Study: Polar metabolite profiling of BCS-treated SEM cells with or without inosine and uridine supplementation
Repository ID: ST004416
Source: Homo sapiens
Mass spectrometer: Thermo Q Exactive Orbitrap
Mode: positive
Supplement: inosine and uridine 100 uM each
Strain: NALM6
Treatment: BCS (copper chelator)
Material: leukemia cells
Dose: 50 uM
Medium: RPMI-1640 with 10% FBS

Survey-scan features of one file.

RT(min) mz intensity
9.82 130.055 7.8e4
9.84 273.036 9.4e5
9.84 171.005 2.8e5
9.84 164.085 1.2e5
9.84 206.055 1.0e5
9.84 138.091 9.8e4
9.84 121.069 8.5e4
9.84 344.227 7.6e4
9.86 322.076 6.7e5
9.86 289.053 6.6e5
9.86 277.102 6.1e5
9.86 295.113 3.1e5
9.86 339.103 2.6e5
9.86 213.087 2.4e5
9.86 164.103 1.8e5
9.86 195.076 1.5e5
9.86 320.108 1.1e5
9.86 387.103 1.1e5
9.86 72.044 9.9e4
9.86 163.112 9.7e4
9.86 491.090 9.5e4
9.86 449.090 7.5e4
9.88 105.110 3.3e5
9.88 277.055 3.1e5
9.88 313.029 2.4e5
9.88 299.037 1.9e5
9.88 424.108 1.1e5
9.88 243.061 9.3e4
9.88 280.101 8.4e4
9.88 219.005 8.1e4
9.88 125.076 7.8e4
9.88 414.123 7.6e4
9.90 340.087 1.0e6
9.90 318.081 3.5e5
9.90 345.042 3.4e5
9.90 205.082 3.3e5
9.90 431.079 1.1e5
9.90 276.155 1.0e5
9.90 142.050 8.5e4
9.90 291.047 7.9e4
9.90 186.124 6.9e4
9.92 184.066 3.2e5
9.92 444.134 1.4e5
9.92 228.050 1.3e5
9.92 281.026 1.2e5
9.92 314.146 8.7e4
9.92 133.079 8.0e4
9.94 489.085 2.5e5
9.94 386.092 2.5e5
9.94 274.055 2.4e5
9.94 363.032 2.3e5
9.94 283.175 1.2e5
9.94 327.032 1.0e5
9.94 222.112 9.2e4
9.94 383.129 8.8e4
9.94 394.106 8.5e4
9.94 95.060 8.2e4
9.94 233.065 7.7e4
9.96 200.055 2.2e5
9.96 287.039 1.8e5
9.96 452.103 1.3e5
9.96 433.095 1.3e5
9.96 482.996 1.3e5
9.98 297.021 1.1e5
9.98 438.095 1.1e5
9.98 746.567 9.3e4
9.98 130.123 8.7e4
9.98 251.095 7.3e4
10.00 259.044 6.4e5
10.00 348.055 5.9e5
10.00 393.102 5.2e5
10.00 252.993 3.9e5
10.00 249.060 3.5e5
10.00 227.055 3.0e5
10.00 271.044 2.3e5
10.00 182.045 1.8e5
10.00 469.000 1.5e5
10.02 305.050 7.6e5
10.02 304.066 6.2e5
10.02 589.044 3.0e5
10.02 201.039 2.0e5
10.02 313.066 1.9e5
10.02 213.039 1.9e5
10.02 403.084 1.7e5
10.02 448.119 1.6e5
10.02 286.055 1.5e5
10.02 331.077 1.3e5
10.02 411.113 1.2e5
10.02 446.022 1.1e5
10.02 356.058 9.9e4
10.02 169.013 8.0e4
10.02 172.116 7.7e4
10.02 164.055 7.7e4
10.03 275.039 6.9e5
10.03 219.050 4.7e5
10.03 343.039 1.9e5
10.03 167.034 1.7e5
10.03 567.062 1.5e5
10.03 426.068 1.2e5
10.03 265.055 1.1e5
